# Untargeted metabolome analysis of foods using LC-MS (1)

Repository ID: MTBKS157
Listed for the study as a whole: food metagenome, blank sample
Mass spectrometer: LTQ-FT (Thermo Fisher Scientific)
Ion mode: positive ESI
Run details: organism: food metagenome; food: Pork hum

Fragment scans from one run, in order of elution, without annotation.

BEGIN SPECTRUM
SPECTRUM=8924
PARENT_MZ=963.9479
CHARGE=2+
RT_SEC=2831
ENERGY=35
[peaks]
'548.346' '54'
'619.515' '14'
'904.339' '13'
'949.065' '9'
'1023.639' '10'
'1051.130' '10'
'1308.302' '18'
'1379.284' '100'
'1752.353' '9'
'1923.593' '53'
END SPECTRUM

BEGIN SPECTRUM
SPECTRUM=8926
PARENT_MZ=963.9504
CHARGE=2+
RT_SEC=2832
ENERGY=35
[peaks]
'548.411' '75'
'619.475' '20'
'876.465' '13'
'904.260' '23'
'1051.217' '16'
'1237.223' '14'
'1308.262' '28'
'1378.689' '13'
'1379.371' '100'
'1917.207' '12'
END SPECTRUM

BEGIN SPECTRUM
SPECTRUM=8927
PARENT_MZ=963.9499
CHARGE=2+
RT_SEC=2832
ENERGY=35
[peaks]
'920.129' '9'
'1142.312' '8'
'1252.868' '8'
'1648.005' '9'
'1791.256' '17'
'1817.498' '100'
'1833.114' '12'
'1881.816' '7'
'1918.100' '41'
'1921.160' '14'
END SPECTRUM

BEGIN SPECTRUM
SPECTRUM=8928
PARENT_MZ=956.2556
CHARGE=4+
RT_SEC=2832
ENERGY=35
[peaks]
'640.445' '12'
'898.979' '13'
'919.126' '43'
'1012.770' '19'
'1061.805' '100'
'1202.157' '14'
'1931.877' '35'
'1948.942' '18'
'1988.548' '30'
'1989.640' '15'
END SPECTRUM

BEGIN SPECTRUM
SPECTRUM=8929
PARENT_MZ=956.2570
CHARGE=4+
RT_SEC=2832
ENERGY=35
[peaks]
'837.503' '6'
'909.390' '8'
'918.946' '12'
'923.496' '6'
'940.486' '5'
'1012.551' '7'
'1061.592' '30'
'1202.092' '19'
'1985.001' '100'
'1998.206' '23'
END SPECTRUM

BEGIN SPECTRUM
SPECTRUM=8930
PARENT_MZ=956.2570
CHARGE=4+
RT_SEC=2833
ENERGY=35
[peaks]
'640.504' '11'
'837.694' '17'
'919.283' '57'
'923.741' '20'
'1012.902' '18'
'1061.981' '100'
'1912.535' '22'
'1935.864' '14'
'1948.217' '22'
'1995.578' '14'
END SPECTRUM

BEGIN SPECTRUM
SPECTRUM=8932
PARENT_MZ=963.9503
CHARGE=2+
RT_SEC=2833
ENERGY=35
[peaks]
'951.869' '6'
'1149.613' '4'
'1151.676' '8'
'1761.862' '5'
'1875.927' '6'
'1890.174' '7'
'1901.707' '8'
'1918.448' '25'
'1921.643' '100'
'1923.600' '7'
END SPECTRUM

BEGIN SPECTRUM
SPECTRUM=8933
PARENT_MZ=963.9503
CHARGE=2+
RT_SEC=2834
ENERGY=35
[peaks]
'548.466' '61'
'619.541' '13'
'876.561' '8'
'904.316' '14'
'1023.584' '9'
'1051.446' '9'
'1237.364' '8'
'1308.267' '20'
'1379.321' '100'
'1910.196' '19'
END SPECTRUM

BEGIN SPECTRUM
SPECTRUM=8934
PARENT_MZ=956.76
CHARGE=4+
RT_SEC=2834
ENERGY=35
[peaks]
'640.407' '10'
'837.600' '19'
'919.198' '49'
'923.746' '24'
'1012.776' '16'
'1061.828' '100'
'1973.224' '12'
'1992.054' '20'
'1993.844' '22'
'1995.827' '37'
END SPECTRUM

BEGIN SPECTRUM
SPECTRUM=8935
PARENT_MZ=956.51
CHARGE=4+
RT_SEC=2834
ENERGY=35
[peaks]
'909.371' '15'
'1192.610' '8'
'1202.069' '15'
'1890.216' '11'
'1939.375' '11'
'1974.304' '38'
'1979.095' '21'
'1991.751' '59'
'1996.689' '10'
'1999.812' '100'
END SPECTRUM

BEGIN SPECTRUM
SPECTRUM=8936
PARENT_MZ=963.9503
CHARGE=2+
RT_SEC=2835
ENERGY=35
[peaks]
'548.394' '71'
'549.426' '32'
'619.469' '18'
'904.161' '12'
'1051.279' '16'
'1308.319' '11'
'1309.393' '25'
'1379.403' '58'
'1380.373' '100'
'1873.759' '31'
END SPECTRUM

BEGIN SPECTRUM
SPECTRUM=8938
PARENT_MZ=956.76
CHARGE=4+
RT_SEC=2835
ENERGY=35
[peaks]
'640.495' '11'
'837.721' '27'
'919.126' '43'
'923.663' '19'
'1012.705' '20'
'1061.758' '100'
'1933.987' '14'
'1952.698' '13'
'1963.116' '22'
'1973.134' '10'
END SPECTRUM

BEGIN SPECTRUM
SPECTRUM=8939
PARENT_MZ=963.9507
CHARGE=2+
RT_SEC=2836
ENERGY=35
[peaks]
'768.236' '4'
'912.846' '4'
'1027.855' '4'
'1177.960' '9'
'1196.146' '4'
'1197.520' '5'
'1833.314' '4'
'1895.224' '4'
'1912.459' '4'
'1924.744' '100'
END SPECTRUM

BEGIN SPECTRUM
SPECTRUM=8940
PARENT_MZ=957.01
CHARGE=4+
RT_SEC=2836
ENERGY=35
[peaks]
'640.471' '14'
'837.703' '18'
'894.548' '9'
'919.249' '55'
'923.637' '22'
'1012.898' '20'
'1061.899' '100'
'1973.084' '20'
'1990.753' '13'
'1994.205' '9'
END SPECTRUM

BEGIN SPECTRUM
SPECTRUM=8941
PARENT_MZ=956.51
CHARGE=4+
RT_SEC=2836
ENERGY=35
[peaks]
'909.594' '36'
'919.030' '50'
'940.496' '31'
'1061.605' '100'
'1202.012' '29'
'1798.172' '31'
'1931.010' '62'
'1942.004' '30'
'1958.161' '43'
'1964.008' '28'
END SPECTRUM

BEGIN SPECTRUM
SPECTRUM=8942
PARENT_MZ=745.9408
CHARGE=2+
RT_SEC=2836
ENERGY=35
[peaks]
'342.292' '18'
'583.470' '17'
'615.039' '13'
'680.444' '13'
'799.581' '34'
'830.565' '20'
'995.685' '26'
'1052.655' '22'
'1131.684' '100'
'1132.833' '20'
END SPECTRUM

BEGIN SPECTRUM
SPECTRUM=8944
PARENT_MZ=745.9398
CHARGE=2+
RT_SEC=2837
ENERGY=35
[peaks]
'342.263' '10'
'478.173' '14'
'583.471' '11'
'614.912' '13'
'671.288' '10'
'799.633' '19'
'830.631' '21'
'995.748' '36'
'1052.724' '26'
'1131.700' '100'
END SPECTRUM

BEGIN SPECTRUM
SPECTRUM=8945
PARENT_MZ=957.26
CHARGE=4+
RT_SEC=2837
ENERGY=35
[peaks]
'640.479' '13'
'837.953' '17'
'918.851' '10'
'919.507' '57'
'923.615' '6'
'924.248' '11'
'1013.090' '28'
'1055.986' '9'
'1062.125' '100'
'1958.361' '12'
END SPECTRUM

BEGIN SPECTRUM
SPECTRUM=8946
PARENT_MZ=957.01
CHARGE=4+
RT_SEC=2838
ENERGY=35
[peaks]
'640.462' '17'
'837.781' '26'
'919.257' '68'
'923.767' '29'
'1012.911' '27'
'1061.935' '100'
'1940.925' '19'
'1965.027' '15'
'1985.810' '17'
'1988.089' '17'
END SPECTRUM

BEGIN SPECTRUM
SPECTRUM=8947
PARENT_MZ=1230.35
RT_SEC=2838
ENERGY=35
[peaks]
'895.294' '11'
'1137.504' '28'
'1145.869' '100'
'1157.316' '17'
'1170.028' '52'
'1180.203' '35'
'1186.844' '16'
'1190.709' '18'
'1194.166' '26'
'1216.063' '11'
END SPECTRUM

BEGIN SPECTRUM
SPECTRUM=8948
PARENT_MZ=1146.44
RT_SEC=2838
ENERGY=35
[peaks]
'906.705' '40'
'960.550' '97'
'1054.984' '31'
'1097.330' '49'
'1103.692' '53'
'1111.633' '63'
'1117.612' '62'
'1125.731' '100'
'1128.181' '30'
'1129.296' '30'
END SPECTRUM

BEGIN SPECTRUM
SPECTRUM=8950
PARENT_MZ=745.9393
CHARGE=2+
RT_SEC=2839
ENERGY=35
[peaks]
'342.271' '12'
'478.212' '14'
'583.458' '14'
'643.503' '12'
'671.341' '16'
'799.682' '20'
'830.495' '15'
'995.705' '25'
'1052.790' '24'
'1131.725' '100'
END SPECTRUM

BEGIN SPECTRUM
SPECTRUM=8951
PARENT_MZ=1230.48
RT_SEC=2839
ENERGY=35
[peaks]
'1111.927' '29'
'1136.001' '59'
'1145.939' '100'
'1160.084' '57'
'1170.085' '91'
'1180.046' '26'
'1186.827' '20'
'1195.327' '20'
'1202.783' '29'
'1216.151' '28'
END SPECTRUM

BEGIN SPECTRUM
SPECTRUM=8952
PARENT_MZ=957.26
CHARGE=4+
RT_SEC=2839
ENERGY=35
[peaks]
'837.945' '25'
'919.353' '76'
'923.835' '16'
'1013.037' '22'
'1062.023' '100'
'1945.239' '15'
'1963.559' '19'
'1966.098' '17'
'1969.868' '15'
'1991.748' '28'
END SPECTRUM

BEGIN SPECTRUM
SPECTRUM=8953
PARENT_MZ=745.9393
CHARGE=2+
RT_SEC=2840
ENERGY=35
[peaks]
'342.296' '17'
'478.257' '20'
'566.450' '18'
'615.057' '21'
'671.501' '21'
'830.527' '24'
'995.630' '31'
'1052.697' '29'
'1131.659' '100'
'1132.711' '44'
END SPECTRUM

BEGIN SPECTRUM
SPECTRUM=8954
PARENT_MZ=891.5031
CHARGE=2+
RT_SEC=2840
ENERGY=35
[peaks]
'681.433' '26'
'730.464' '30'
'826.184' '100'
'995.701' '31'
'1052.725' '79'
'1053.762' '27'
'1361.985' '40'
'1363.025' '32'
'1440.809' '53'
'1441.863' '35'
END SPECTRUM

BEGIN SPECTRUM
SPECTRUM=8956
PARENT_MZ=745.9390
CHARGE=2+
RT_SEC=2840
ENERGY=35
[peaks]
'342.239' '17'
'583.473' '17'
'614.845' '17'
'671.619' '16'
'799.646' '20'
'830.576' '23'
'995.768' '24'
'1052.728' '25'
'1131.724' '100'
'1132.798' '44'
END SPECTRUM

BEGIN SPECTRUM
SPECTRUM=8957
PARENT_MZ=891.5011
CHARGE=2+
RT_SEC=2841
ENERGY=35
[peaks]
'681.515' '27'
'730.435' '27'
'826.012' '100'
'983.471' '18'
'995.601' '29'
'1052.657' '78'
'1139.617' '28'
'1165.666' '24'
'1361.853' '54'
'1440.790' '39'
END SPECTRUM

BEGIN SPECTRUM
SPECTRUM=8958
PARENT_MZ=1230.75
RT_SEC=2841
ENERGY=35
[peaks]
'960.638' '29'
'1112.081' '21'
'1133.406' '17'
'1135.947' '41'
'1146.213' '59'
'1160.147' '73'
'1170.329' '100'
'1180.616' '65'
'1187.017' '14'
'1216.494' '10'
END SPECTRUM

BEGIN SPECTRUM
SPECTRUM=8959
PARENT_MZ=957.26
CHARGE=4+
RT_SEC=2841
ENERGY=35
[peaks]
'640.524' '13'
'837.892' '21'
'919.413' '65'
'923.931' '22'
'1013.103' '24'
'1061.458' '9'
'1062.139' '100'
'1949.659' '13'
'1978.971' '18'
'1988.768' '10'
END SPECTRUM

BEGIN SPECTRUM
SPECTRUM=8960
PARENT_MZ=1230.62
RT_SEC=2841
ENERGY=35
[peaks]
'960.350' '10'
'1111.640' '21'
'1135.807' '100'
'1145.872' '97'
'1160.182' '69'
'1167.539' '10'
'1170.297' '61'
'1180.367' '24'
'1186.608' '45'
'1194.188' '10'
END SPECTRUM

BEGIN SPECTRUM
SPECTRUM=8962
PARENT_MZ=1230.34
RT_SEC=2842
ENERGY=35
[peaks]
'1111.572' '55'
'1125.737' '22'
'1135.786' '100'
'1137.470' '21'
'1145.834' '57'
'1159.986' '88'
'1169.917' '83'
'1180.286' '23'
'1186.355' '43'
'1194.326' '30'
END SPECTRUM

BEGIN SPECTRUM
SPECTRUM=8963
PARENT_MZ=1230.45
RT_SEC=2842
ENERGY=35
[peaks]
'1135.678' '49'
'1145.778' '60'
'1146.409' '13'
'1156.025' '20'
'1159.941' '28'
'1170.252' '100'
'1180.196' '28'
'1186.919' '14'
'1194.190' '10'
'1216.219' '15'
END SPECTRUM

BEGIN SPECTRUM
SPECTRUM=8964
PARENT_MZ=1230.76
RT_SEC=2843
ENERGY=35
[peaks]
'1111.735' '12'
'1136.132' '54'
'1143.753' '12'
'1146.105' '100'
'1157.729' '14'
'1160.156' '92'
'1170.233' '57'
'1170.906' '17'
'1180.554' '33'
'1187.002' '18'
END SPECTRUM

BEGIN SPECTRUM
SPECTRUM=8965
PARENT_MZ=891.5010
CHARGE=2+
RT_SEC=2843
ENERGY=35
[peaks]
'730.399' '21'
'745.974' '18'
'799.595' '26'
'826.096' '100'
'995.700' '39'
'1052.723' '72'
'1139.674' '20'
'1165.802' '30'
'1361.820' '59'
'1440.737' '52'
END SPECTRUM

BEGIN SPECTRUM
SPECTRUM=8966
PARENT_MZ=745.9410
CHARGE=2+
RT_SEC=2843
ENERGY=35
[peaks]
'583.609' '23'
'643.375' '17'
'671.632' '21'
'799.565' '31'
'830.577' '20'
'995.713' '31'
'996.768' '16'
'1052.656' '39'
'1131.690' '100'
'1132.778' '53'
END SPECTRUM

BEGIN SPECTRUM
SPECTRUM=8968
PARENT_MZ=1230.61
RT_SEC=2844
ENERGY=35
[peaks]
'1111.908' '25'
'1133.311' '13'
'1135.854' '84'
'1145.949' '100'
'1157.084' '15'
'1160.047' '87'
'1160.783' '15'
'1170.271' '62'
'1180.703' '29'
'1186.727' '23'
END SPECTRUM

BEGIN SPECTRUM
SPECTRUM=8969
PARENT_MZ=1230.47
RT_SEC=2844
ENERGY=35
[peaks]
'1025.768' '34'
'1111.703' '60'
'1135.714' '82'
'1145.900' '73'
'1157.380' '29'
'1160.077' '100'
'1170.295' '94'
'1180.534' '81'
'1200.674' '27'
'1202.804' '29'
END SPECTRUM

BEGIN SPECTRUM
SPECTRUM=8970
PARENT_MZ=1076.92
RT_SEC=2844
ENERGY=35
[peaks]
'508.294' '27'
'607.336' '55'
'625.331' '57'
'764.499' '53'
'949.385' '40'
'961.773' '51'
'1002.966' '88'
'1015.157' '100'
'1032.928' '78'
END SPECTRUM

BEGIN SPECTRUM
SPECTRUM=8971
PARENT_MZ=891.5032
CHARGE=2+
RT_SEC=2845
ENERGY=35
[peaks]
'730.344' '39'
'826.204' '92'
'995.631' '35'
'1052.783' '100'
'1053.672' '36'
'1165.736' '32'
'1361.851' '64'
'1362.877' '34'
'1440.791' '57'
'1441.768' '36'
END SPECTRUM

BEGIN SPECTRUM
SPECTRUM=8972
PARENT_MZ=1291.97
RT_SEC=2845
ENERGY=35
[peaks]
'1151.806' '14'
'1152.750' '10'
'1216.980' '7'
'1220.416' '26'
'1241.821' '19'
'1258.695' '26'
'1260.386' '10'
'1263.202' '100'
'1264.387' '8'
'1274.641' '37'
END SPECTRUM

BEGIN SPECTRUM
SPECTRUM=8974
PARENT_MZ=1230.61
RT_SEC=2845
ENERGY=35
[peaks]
'1104.038' '16'
'1112.050' '25'
'1133.609' '13'
'1135.917' '61'
'1145.936' '69'
'1156.416' '24'
'1160.253' '30'
'1170.363' '100'
'1180.323' '30'
'1181.364' '14'
END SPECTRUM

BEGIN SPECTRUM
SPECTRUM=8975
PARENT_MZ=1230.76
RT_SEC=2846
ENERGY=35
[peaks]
'960.706' '9'
'1103.934' '7'
'1136.112' '54'
'1142.113' '8'
'1146.057' '91'
'1160.280' '75'
'1166.731' '12'
'1170.338' '100'
'1180.498' '10'
'1186.542' '10'
END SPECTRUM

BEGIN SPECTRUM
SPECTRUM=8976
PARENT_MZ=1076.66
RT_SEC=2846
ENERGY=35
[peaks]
'508.400' '56'
'764.505' '100'
'826.417' '49'
'944.082' '31'
'945.428' '31'
'976.123' '25'
'996.516' '21'
'1002.329' '35'
'1035.397' '20'
'1053.391' '39'
END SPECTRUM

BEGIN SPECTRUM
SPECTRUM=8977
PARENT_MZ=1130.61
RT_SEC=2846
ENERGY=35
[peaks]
'553.572' '29'
'792.523' '23'
'932.013' '31'
'951.116' '100'
'1022.128' '53'
'1089.398' '21'
'1102.506' '35'
'1105.319' '81'
'1111.168' '100'
'1112.734' '25'
END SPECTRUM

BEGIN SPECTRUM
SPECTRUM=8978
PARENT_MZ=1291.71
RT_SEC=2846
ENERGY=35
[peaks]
'805.777' '14'
'873.591' '13'
'1202.437' '13'
'1229.798' '22'
'1244.045' '21'
'1259.953' '26'
'1261.178' '15'
'1262.894' '100'
'1264.377' '16'
'1274.772' '30'
END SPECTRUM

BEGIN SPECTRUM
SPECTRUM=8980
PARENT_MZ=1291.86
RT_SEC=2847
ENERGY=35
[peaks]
'903.615' '10'
'1094.713' '19'
'1100.052' '9'
'1151.861' '12'
'1220.419' '18'
'1241.838' '34'
'1255.934' '9'
'1258.749' '26'
'1263.257' '100'
'1274.815' '28'
END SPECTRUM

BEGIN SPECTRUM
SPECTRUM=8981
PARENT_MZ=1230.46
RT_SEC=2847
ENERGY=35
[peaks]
'960.570' '59'
'1135.747' '46'
'1145.804' '58'
'1153.951' '24'
'1160.046' '66'
'1170.233' '100'
'1180.109' '52'
'1194.122' '42'
'1195.802' '35'
'1202.922' '25'
END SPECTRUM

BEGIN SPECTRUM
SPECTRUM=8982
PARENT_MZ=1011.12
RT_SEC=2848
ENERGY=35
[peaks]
'680.613' '40'
'832.016' '52'
'837.583' '42'
'870.457' '55'
'912.767' '46'
'923.130' '60'
'955.885' '68'
'989.596' '45'
'993.086' '86'
'993.719' '100'
END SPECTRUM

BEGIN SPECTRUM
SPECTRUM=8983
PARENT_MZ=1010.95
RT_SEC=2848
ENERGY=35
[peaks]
'501.604' '65'
'555.431' '69'
'836.328' '41'
'837.931' '100'
'897.372' '80'
'913.693' '34'
'969.113' '75'
'994.385' '29'
'995.038' '29'
'996.984' '41'
END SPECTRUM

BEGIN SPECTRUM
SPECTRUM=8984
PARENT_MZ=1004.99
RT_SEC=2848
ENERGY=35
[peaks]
'491.261' '25'
'542.760' '20'
'668.684' '37'
'825.861' '31'
'876.715' '23'
'913.739' '63'
'955.551' '31'
'973.647' '18'
'976.516' '100'
'978.016' '21'
END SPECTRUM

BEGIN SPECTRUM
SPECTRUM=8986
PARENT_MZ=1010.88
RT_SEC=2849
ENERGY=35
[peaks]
'454.421' '12'
'589.882' '17'
'607.437' '20'
'812.802' '24'
'840.448' '74'
'872.201' '57'
'936.716' '37'
'954.198' '20'
'968.489' '52'
'985.761' '100'
END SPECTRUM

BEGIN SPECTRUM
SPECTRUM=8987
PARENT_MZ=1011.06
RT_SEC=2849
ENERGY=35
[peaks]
'355.303' '12'
'366.202' '15'
'762.604' '16'
'789.806' '21'
'837.990' '28'
'921.499' '11'
'950.325' '14'
'964.963' '100'
'972.125' '31'
'986.693' '30'
END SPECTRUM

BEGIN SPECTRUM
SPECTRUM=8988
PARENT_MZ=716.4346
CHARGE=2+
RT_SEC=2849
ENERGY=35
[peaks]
'654.763' '10'
'655.443' '3'
'663.811' '7'
'676.998' '4'
'685.802' '7'
'699.324' '100'
'766.749' '4'
'921.931' '4'
'999.970' '6'
'1000.860' '11'
END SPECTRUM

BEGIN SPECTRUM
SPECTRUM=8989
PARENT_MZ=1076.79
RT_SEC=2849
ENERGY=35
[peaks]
'545.365' '20'
'754.330' '67'
'851.535' '24'
'854.735' '18'
'953.709' '19'
'961.327' '50'
'961.955' '19'
'963.290' '18'
'1024.043' '100'
'1043.585' '21'
END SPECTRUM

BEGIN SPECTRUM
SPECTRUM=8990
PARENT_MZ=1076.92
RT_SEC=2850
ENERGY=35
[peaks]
'463.963' '16'
'492.149' '31'
'580.377' '17'
'607.255' '100'
'625.311' '86'
'764.828' '21'
'837.716' '16'
'945.531' '25'
'1007.562' '24'
'1048.743' '42'
END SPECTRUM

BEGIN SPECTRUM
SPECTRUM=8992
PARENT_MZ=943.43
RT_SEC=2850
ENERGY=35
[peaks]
'760.636' '35'
'783.560' '28'
'814.456' '71'
'830.565' '95'
'834.173' '25'
'871.289' '70'
'886.407' '28'
'917.853' '41'
'919.577' '100'
'924.162' '48'
END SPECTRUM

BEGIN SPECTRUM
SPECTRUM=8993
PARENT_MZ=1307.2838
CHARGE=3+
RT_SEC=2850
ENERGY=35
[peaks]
'1835.210' '15'
'1892.006' '20'
'1910.276' '15'
'1921.579' '88'
'1951.775' '57'
'1955.503' '100'
'1979.228' '25'
'1982.459' '40'
'1995.426' '34'
'1999.679' '15'
END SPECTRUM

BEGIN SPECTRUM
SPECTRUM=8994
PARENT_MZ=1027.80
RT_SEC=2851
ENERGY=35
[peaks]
'556.500' '25'
'568.267' '44'
'588.553' '32'
'726.540' '28'
'897.607' '56'
'912.804' '100'
'922.376' '25'
'924.641' '64'
'930.794' '51'
'1002.893' '29'
END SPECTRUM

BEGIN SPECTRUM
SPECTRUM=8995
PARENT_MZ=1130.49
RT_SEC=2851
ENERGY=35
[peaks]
'611.491' '16'
'664.821' '53'
'831.484' '28'
'953.790' '69'
'1016.791' '44'
'1048.146' '34'
'1053.565' '33'
'1054.265' '28'
'1055.047' '30'
'1105.487' '100'
END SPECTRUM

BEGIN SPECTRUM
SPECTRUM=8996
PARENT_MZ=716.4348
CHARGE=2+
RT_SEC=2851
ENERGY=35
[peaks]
'506.649' '7'
'567.391' '4'
'610.826' '6'
'632.766' '6'
'654.873' '6'
'663.741' '9'
'699.328' '100'
'793.229' '8'
'1000.190' '33'
'1001.049' '4'
END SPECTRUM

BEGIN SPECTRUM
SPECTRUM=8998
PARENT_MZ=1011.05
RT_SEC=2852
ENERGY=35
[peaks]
'442.373' '39'
'526.986' '54'
'744.568' '86'
'815.419' '27'
'856.126' '37'
'881.129' '83'
'959.316' '100'
'966.626' '69'
'975.829' '30'
'993.679' '40'
END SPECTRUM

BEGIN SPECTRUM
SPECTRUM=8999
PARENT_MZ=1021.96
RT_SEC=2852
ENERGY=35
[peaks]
'752.347' '40'
'805.352' '34'
'817.647' '38'
'977.991' '30'
'987.944' '100'
'991.907' '86'
'993.942' '36'
'1003.540' '34'
'1004.317' '40'
'1006.138' '58'
END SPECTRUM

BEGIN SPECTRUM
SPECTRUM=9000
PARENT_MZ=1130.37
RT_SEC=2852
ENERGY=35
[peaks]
'743.123' '33'
'775.478' '29'
'825.248' '38'
'873.789' '40'
'902.883' '38'
'1005.619' '53'
'1059.130' '94'
'1063.478' '67'
'1088.563' '100'
'1111.560' '49'
END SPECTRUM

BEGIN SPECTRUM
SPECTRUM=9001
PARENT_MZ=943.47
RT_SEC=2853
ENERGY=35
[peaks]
'374.403' '24'
'611.506' '31'
'633.427' '45'
'684.379' '28'
'873.201' '59'
'894.731' '33'
'898.788' '88'
'905.514' '27'
'911.515' '100'
'926.489' '77'
END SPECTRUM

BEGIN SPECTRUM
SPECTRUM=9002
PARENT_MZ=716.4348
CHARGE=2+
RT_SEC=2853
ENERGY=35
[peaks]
'506.720' '18'
'558.149' '10'
'655.007' '11'
'699.272' '100'
'836.447' '9'
'921.996' '14'
'1000.284' '38'
'1012.613' '9'
'1133.705' '21'
'1134.596' '9'
END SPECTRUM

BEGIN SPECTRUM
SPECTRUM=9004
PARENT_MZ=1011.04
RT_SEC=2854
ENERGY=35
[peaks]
'551.281' '33'
'708.869' '25'
'736.259' '45'
'797.546' '27'
'817.023' '33'
'925.441' '47'
'974.105' '48'
'981.772' '65'
'993.444' '67'
'994.336' '100'
END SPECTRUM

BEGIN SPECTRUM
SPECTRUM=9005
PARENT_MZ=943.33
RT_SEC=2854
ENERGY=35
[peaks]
'303.349' '43'
'653.888' '100'
'693.559' '83'
'720.355' '85'
'721.789' '59'
'780.601' '40'
'793.093' '50'
'872.991' '82'
'881.806' '37'
'923.519' '54'
END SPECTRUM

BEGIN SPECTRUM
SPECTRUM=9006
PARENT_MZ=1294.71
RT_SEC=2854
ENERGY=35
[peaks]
'898.660' '8'
'940.175' '15'
'1151.705' '8'
'1221.060' '12'
'1237.608' '10'
'1255.975' '52'
'1260.901' '100'
'1265.823' '9'
'1271.674' '14'
'1275.392' '15'
END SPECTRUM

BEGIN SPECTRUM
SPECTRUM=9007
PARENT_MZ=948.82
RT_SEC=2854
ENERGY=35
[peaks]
'513.303' '23'
'647.318' '26'
'706.407' '33'
'788.274' '35'
'834.646' '54'
'835.808' '42'
'846.697' '37'
'887.137' '24'
'891.618' '41'
'939.647' '100'
END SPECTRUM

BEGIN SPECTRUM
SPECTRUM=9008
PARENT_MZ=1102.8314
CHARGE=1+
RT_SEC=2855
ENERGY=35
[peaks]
'780.424' '37'
'792.264' '46'
'794.394' '39'
'844.182' '32'
'964.444' '51'
'1030.735' '55'
'1070.325' '100'
'1072.836' '59'
'1080.971' '57'
'1084.400' '33'
END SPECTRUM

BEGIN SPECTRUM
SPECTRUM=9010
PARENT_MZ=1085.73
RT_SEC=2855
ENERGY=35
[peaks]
'622.676' '100'
'652.452' '17'
'727.109' '22'
'852.489' '18'
'876.706' '22'
'922.603' '29'
'941.941' '21'
'1035.406' '17'
'1049.489' '17'
'1072.208' '60'
END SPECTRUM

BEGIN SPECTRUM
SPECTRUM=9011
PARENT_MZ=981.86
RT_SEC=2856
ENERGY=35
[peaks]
'816.305' '58'
'820.547' '56'
'842.057' '72'
'850.794' '100'
'873.558' '77'
'885.621' '95'
'940.576' '55'
'943.631' '88'
'944.382' '66'
'962.466' '66'
END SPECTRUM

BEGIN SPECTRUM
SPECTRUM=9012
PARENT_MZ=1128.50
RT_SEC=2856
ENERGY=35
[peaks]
'530.418' '32'
'890.612' '53'
'914.321' '31'
'938.890' '100'
'949.977' '45'
'957.312' '37'
'1085.569' '99'
'1091.332' '26'
'1092.471' '23'
'1110.431' '96'
END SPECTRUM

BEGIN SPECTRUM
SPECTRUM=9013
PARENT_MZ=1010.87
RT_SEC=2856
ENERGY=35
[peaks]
'701.169' '19'
'743.376' '26'
'781.538' '21'
'796.925' '39'
'817.374' '18'
'895.095' '37'
'961.622' '50'
'972.709' '22'
'987.741' '100'
'992.302' '90'
END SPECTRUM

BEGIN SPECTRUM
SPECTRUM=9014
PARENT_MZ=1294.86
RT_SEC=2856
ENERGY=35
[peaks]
'1151.809' '13'
'1209.616' '14'
'1235.224' '26'
'1237.423' '11'
'1256.063' '25'
'1257.036' '10'
'1261.042' '100'
'1266.170' '14'
'1270.299' '15'
'1274.840' '20'
END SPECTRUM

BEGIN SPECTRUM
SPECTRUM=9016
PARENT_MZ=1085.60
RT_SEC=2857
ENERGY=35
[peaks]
'466.451' '21'
'515.949' '33'
'668.216' '48'
'780.096' '31'
'860.536' '28'
'1010.469' '97'
'1045.931' '56'
'1049.670' '30'
'1055.750' '77'
'1067.572' '100'
END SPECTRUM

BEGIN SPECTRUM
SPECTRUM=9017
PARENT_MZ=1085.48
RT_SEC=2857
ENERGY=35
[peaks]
'691.408' '64'
'882.830' '68'
'921.783' '49'
'944.003' '100'
'959.010' '47'
'984.025' '32'
'997.079' '42'
'1009.154' '42'
'1047.118' '63'
'1063.666' '42'
END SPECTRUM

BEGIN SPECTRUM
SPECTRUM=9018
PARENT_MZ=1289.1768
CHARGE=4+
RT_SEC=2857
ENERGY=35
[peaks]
'1094.716' '20'
'1238.739' '17'
'1260.542' '100'
'1354.039' '20'
'1380.430' '60'
'1430.625' '54'
'1512.359' '47'
'1871.436' '32'
'1978.346' '39'
'1986.949' '25'
END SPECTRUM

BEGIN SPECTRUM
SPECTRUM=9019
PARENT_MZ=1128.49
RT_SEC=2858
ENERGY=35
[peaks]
'787.703' '35'
'807.744' '73'
'915.875' '100'
'935.142' '38'
'972.844' '35'
'996.071' '38'
'1014.900' '41'
'1042.011' '41'
'1078.309' '54'
'1093.683' '43'
END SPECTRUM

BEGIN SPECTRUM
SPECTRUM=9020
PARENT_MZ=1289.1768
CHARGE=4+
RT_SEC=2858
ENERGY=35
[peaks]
'1094.730' '27'
'1256.250' '24'
'1260.380' '87'
'1380.224' '37'
'1430.481' '21'
'1460.703' '25'
'1512.143' '45'
'1929.844' '23'
'1980.484' '100'
'1997.068' '33'
END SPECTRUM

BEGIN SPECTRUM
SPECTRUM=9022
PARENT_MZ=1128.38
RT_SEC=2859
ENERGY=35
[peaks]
'505.098' '26'
'781.476' '45'
'863.418' '35'
'938.597' '32'
'965.093' '53'
'1040.802' '68'
'1045.977' '59'
'1055.122' '61'
'1080.173' '100'
'1117.531' '33'
END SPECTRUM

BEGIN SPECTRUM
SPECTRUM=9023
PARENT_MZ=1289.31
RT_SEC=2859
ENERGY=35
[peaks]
'1094.829' '19'
'1151.732' '15'
'1200.361' '24'
'1226.062' '20'
'1235.732' '17'
'1238.018' '11'
'1238.758' '36'
'1256.006' '49'
'1260.264' '100'
'1272.005' '29'
END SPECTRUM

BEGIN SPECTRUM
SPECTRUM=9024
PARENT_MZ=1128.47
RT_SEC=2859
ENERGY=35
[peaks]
'731.457' '37'
'791.004' '37'
'871.529' '61'
'1035.600' '63'
'1044.580' '54'
'1046.223' '67'
'1095.282' '87'
'1096.563' '50'
'1104.113' '100'
'1113.275' '56'
END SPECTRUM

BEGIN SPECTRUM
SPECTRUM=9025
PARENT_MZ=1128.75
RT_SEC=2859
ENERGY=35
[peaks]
'736.826' '13'
'743.511' '15'
'1009.283' '19'
'1080.554' '100'
'1087.705' '13'
'1094.878' '14'
'1099.489' '41'
'1101.741' '17'
'1102.676' '21'
'1105.799' '16'
END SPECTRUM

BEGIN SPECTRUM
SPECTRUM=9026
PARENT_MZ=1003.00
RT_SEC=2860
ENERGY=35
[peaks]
'714.466' '40'
'875.891' '40'
'926.897' '52'
'929.516' '28'
'950.696' '29'
'963.460' '100'
'984.785' '50'
'986.859' '92'
'988.201' '44'
'990.292' '27'
END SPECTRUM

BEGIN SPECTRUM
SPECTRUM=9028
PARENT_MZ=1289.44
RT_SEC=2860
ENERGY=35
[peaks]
'870.837' '11'
'1094.393' '19'
'1095.116' '19'
'1151.854' '17'
'1190.297' '14'
'1237.585' '8'
'1238.841' '16'
'1256.145' '22'
'1260.387' '100'
'1272.248' '24'
END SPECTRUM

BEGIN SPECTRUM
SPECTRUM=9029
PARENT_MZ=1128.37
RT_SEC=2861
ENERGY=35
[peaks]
'448.438' '38'
'668.372' '51'
'823.770' '100'
'837.231' '47'
'893.948' '76'
'980.167' '71'
'1013.618' '65'
'1073.139' '50'
'1101.796' '81'
'1113.777' '75'
END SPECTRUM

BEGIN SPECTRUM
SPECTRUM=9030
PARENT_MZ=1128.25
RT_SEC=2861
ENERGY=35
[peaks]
'321.104' '57'
'758.705' '32'
'835.529' '69'
'882.653' '48'
'994.962' '27'
'1013.117' '30'
'1033.830' '39'
'1098.001' '100'
'1100.867' '25'
'1114.248' '75'
END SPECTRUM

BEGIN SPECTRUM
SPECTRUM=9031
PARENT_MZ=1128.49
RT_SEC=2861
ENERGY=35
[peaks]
'405.206' '41'
'652.573' '34'
'903.991' '53'
'978.859' '31'
'1004.250' '45'
'1034.558' '59'
'1051.765' '34'
'1065.678' '42'
'1069.350' '48'
'1112.032' '100'
END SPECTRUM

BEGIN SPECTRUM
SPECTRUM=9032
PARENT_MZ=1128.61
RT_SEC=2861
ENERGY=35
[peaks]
'492.290' '33'
'805.595' '43'
'864.487' '47'
'878.243' '53'
'895.443' '80'
'924.857' '39'
'1014.592' '33'
'1074.543' '33'
'1097.958' '46'
'1102.941' '100'
END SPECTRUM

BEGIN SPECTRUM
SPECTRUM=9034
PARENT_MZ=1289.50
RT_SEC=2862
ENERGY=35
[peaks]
'870.697' '9'
'1094.742' '22'
'1151.848' '10'
'1200.787' '8'
'1217.382' '19'
'1238.914' '17'
'1256.243' '13'
'1257.389' '10'
'1260.371' '100'
'1272.553' '9'
END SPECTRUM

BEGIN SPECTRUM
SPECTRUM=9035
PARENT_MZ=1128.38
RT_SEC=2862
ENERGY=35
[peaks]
'623.660' '31'
'742.490' '38'
'922.490' '47'
'993.654' '28'
'1014.803' '31'
'1038.986' '100'
'1053.599' '39'
'1070.174' '56'
'1109.375' '54'
'1110.820' '68'
END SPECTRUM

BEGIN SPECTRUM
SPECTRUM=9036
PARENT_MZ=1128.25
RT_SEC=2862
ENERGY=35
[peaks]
'527.379' '40'
'672.623' '27'
'775.482' '28'
'886.696' '54'
'894.845' '31'
'971.309' '49'
'996.583' '31'
'1024.595' '64'
'1093.494' '51'
'1094.665' '100'
END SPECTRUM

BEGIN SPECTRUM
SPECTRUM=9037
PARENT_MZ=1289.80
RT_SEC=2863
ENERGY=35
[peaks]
'870.715' '11'
'871.713' '10'
'1094.862' '20'
'1151.759' '17'
'1152.902' '11'
'1236.864' '9'
'1239.010' '30'
'1256.382' '32'
'1260.556' '100'
'1272.534' '34'
END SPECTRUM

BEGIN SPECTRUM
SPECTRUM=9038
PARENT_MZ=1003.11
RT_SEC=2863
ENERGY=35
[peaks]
'900.044' '35'
'921.079' '25'
'954.459' '59'
'963.594' '23'
'987.108' '40'
'988.079' '28'
'991.452' '100'
'992.405' '43'
END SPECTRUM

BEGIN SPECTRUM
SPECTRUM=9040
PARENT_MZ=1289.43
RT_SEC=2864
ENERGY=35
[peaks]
'870.442' '12'
'1094.895' '26'
'1095.721' '8'
'1151.791' '18'
'1226.191' '7'
'1237.870' '8'
'1238.828' '11'
'1256.102' '27'
'1260.291' '100'
'1272.355' '11'
END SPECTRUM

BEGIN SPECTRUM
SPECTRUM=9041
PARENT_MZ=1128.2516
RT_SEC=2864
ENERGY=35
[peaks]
'591.241' '53'
'674.031' '77'
'1002.820' '75'
'1035.093' '31'
'1040.168' '100'
'1078.031' '56'
'1111.096' '37'
END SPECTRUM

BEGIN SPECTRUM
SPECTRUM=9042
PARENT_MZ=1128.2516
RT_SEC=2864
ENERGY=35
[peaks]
'898.673' '19'
'990.628' '27'
'1020.622' '27'
'1080.564' '100'
'1085.385' '19'
'1099.206' '21'
'1106.048' '17'
'1109.885' '29'
'1113.314' '38'
END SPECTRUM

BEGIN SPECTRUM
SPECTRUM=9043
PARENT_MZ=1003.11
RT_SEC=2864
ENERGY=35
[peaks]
'434.992' '44'
'905.181' '71'
'958.193' '90'
'990.956' '100'
END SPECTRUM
